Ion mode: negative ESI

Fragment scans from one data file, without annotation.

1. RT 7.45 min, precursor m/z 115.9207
{"mzs": [113.9262, 115.9206],
 "intensities": [49, 1000]}

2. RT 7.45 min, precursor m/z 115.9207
{"mzs": [99.9258, 115.9207],
 "intensities": [280, 1000]}

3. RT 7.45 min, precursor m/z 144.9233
{"mzs": [142.9288, 144.9233],
 "intensities": [55, 1000]}

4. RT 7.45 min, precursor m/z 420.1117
{"mzs": [384.1355],
 "intensities": [1000]}

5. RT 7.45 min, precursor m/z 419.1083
{"mzs": [383.1328],
 "intensities": [1000]}

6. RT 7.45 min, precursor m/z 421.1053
{"mzs": [385.1285],
 "intensities": [1000]}

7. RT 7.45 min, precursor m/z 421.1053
{"mzs": [421.2996],
 "intensities": [1000]}

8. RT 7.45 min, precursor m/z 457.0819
{"mzs": [117.0196, 313.1810, 385.1281, 419.1088, 421.1052],
 "intensities": [735, 585, 322, 264, 1000]}

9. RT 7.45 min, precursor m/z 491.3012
{"mzs": [487.3050, 491.3009],
 "intensities": [83, 1000]}

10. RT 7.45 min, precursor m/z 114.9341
{"mzs": [97.9314, 99.9259, 114.9342],
 "intensities": [164, 37, 1000]}

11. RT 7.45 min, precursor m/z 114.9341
{"mzs": [97.9314, 99.9258, 114.9341],
 "intensities": [167, 47, 1000]}

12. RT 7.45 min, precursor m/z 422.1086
{"mzs": [419.1081, 420.1115, 422.1085],
 "intensities": [1000, 195, 249]}

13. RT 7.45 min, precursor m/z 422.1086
{"mzs": [80.9650, 81.9644],
 "intensities": [1000, 36]}

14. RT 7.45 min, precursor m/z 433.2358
{"mzs": [433.2355],
 "intensities": [1000]}

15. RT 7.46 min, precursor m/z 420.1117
{"mzs": [419.1082, 420.1117],
 "intensities": [1000, 177]}

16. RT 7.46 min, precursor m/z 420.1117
{"mzs": [384.1350],
 "intensities": [1000]}

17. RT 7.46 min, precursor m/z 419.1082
{"mzs": [383.1324, 419.1064],
 "intensities": [1000, 269]}

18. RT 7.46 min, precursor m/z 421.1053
{"mzs": [80.9650],
 "intensities": [1000]}

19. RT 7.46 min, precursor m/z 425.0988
{"mzs": [419.1082, 420.1117, 421.1053, 422.1086, 423.1020, 425.0987],
 "intensities": [804, 156, 1000, 200, 495, 93]}

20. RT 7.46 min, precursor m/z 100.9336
{"mzs": [99.9259, 100.9261, 100.9338, 100.9678],
 "intensities": [1000, 354, 107, 33]}

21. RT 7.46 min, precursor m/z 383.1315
{"mzs": [383.1316],
 "intensities": [1000]}

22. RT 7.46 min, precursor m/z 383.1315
{"mzs": [383.3156],
 "intensities": [1000]}

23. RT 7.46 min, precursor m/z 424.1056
{"mzs": [82.9608],
 "intensities": [1000]}

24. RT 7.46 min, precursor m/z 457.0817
{"mzs": [117.0195, 313.1808],
 "intensities": [1000, 842]}

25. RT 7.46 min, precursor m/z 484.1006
{"mzs": [482.1035, 484.1005],
 "intensities": [858, 1000]}

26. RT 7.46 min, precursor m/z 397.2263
{"mzs": [397.2263],
 "intensities": [1000]}

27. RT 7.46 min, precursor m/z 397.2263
{"mzs": [96.9601, 397.2278],
 "intensities": [145, 1000]}

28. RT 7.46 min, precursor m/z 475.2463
{"mzs": [475.2463],
 "intensities": [1000]}

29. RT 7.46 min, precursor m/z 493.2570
{"mzs": [493.2569],
 "intensities": [1000]}

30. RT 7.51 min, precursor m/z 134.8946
{"mzs": [99.9257, 134.8945],
 "intensities": [77, 1000]}

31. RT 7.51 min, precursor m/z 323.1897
{"mzs": [323.1895],
 "intensities": [1000]}

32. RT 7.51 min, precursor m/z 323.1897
{"mzs": [96.9601, 323.1901],
 "intensities": [72, 1000]}

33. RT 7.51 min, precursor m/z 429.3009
{"mzs": [429.3009],
 "intensities": [1000]}

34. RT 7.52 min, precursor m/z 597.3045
{"mzs": [597.3046],
 "intensities": [1000]}

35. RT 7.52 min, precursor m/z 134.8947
{"mzs": [132.9002, 134.8947],
 "intensities": [52, 1000]}

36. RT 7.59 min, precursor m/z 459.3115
{"mzs": [459.3115],
 "intensities": [1000]}

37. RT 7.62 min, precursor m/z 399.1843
{"mzs": [115.9208, 399.1850],
 "intensities": [1000, 107]}

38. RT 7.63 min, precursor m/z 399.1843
{"mzs": [367.2465, 368.2502, 399.1843],
 "intensities": [154, 31, 1000]}

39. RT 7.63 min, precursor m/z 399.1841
{"mzs": [115.9207],
 "intensities": [1000]}

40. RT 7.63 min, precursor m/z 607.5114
{"mzs": [325.2557, 607.5128],
 "intensities": [74, 1000]}

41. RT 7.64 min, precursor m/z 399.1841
{"mzs": [115.9207, 399.1850],
 "intensities": [1000, 96]}

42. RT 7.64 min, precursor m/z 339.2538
{"mzs": [295.2643, 339.2534],
 "intensities": [703, 1000]}

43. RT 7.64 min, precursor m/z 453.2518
{"mzs": [453.2525],
 "intensities": [1000]}

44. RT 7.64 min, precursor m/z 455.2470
{"mzs": [451.1115, 452.1135, 453.1083, 453.2525, 455.2471],
 "intensities": [77, 20, 53, 49, 1000]}

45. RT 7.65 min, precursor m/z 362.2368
{"mzs": [362.2366],
 "intensities": [1000]}

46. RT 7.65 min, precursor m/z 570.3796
{"mzs": [570.3796],
 "intensities": [1000]}

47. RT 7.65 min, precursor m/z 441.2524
{"mzs": [441.2524],
 "intensities": [1000]}

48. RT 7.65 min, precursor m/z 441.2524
{"mzs": [96.9601, 405.2801, 413.3065, 423.2909, 441.2501],
 "intensities": [84, 31, 190, 200, 1000]}

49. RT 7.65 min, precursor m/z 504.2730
{"mzs": [504.2728],
 "intensities": [1000]}

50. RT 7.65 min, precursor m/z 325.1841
{"mzs": [152.9960, 183.0119, 325.1845],
 "intensities": [38, 23, 1000]}

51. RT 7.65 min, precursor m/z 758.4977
{"mzs": [758.4977],
 "intensities": [1000]}

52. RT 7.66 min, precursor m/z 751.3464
{"mzs": [605.4432, 641.4194, 643.4191, 677.3953, 679.3942, 713.3715, 715.3707, 751.3452],
 "intensities": [188, 427, 187, 331, 325, 178, 586, 1000]}

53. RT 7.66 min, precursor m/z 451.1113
{"mzs": [99.9258, 115.9207, 116.9286, 118.8997, 134.8947, 135.9024, 255.2332, 379.1581, 415.1347, 451.1118],
 "intensities": [109, 82, 281, 63, 20, 15, 23, 50, 55, 1000]}

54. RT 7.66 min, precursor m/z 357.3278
{"mzs": [99.9259, 100.9262, 101.9241, 116.9285, 117.9191, 117.9286, 118.9262, 311.3241, 357.3286],
 "intensities": [18, 17, 18, 19, 13, 26, 31, 10, 1000]}

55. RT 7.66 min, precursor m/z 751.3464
{"mzs": [641.4183, 679.3940],
 "intensities": [1000, 566]}

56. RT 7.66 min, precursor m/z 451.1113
{"mzs": [99.9258, 115.9207, 116.9286, 118.8997, 134.8945, 379.1586, 415.1352, 451.1118],
 "intensities": [490, 308, 1000, 125, 44, 32, 77, 780]}

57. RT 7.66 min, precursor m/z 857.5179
{"mzs": [857.5184],
 "intensities": [1000]}

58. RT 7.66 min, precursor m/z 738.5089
{"mzs": [279.2330, 738.5096],
 "intensities": [1000, 672]}

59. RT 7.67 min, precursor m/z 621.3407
{"mzs": [621.3410],
 "intensities": [1000]}

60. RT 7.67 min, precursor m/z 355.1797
{"mzs": [99.9257, 115.9208, 116.9286, 309.3172],
 "intensities": [523, 418, 1000, 244]}

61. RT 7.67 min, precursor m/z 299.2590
{"mzs": [253.2539, 299.2593],
 "intensities": [302, 1000]}

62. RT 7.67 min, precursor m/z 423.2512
{"mzs": [423.2514],
 "intensities": [1000]}

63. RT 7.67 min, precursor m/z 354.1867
{"mzs": [88.0404, 114.9342],
 "intensities": [1000, 64]}

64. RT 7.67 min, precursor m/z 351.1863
{"mzs": [96.9602],
 "intensities": [1000]}

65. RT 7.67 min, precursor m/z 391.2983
{"mzs": [355.3222],
 "intensities": [1000]}

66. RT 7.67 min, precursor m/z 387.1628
{"mzs": [369.3026],
 "intensities": [1000]}

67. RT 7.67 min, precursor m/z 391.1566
{"mzs": [355.3224],
 "intensities": [1000]}

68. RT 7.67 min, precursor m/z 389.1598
{"mzs": [327.2697, 328.2412, 330.2572, 345.2799],
 "intensities": [451, 474, 365, 1000]}

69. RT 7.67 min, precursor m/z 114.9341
{"mzs": [113.9261, 114.9341],
 "intensities": [365, 1000]}

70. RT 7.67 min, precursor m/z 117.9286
{"mzs": [100.9260, 101.9241, 117.9286],
 "intensities": [157, 31, 1000]}

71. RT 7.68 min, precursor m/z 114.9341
{"mzs": [97.9314, 99.9259, 114.9342],
 "intensities": [171, 47, 1000]}

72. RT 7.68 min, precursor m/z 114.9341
{"mzs": [97.9314, 99.9259, 114.9342],
 "intensities": [169, 70, 1000]}

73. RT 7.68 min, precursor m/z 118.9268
{"mzs": [101.9240, 118.9258],
 "intensities": [157, 1000]}

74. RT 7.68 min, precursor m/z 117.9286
{"mzs": [100.9261, 101.9242, 117.9287],
 "intensities": [166, 24, 1000]}
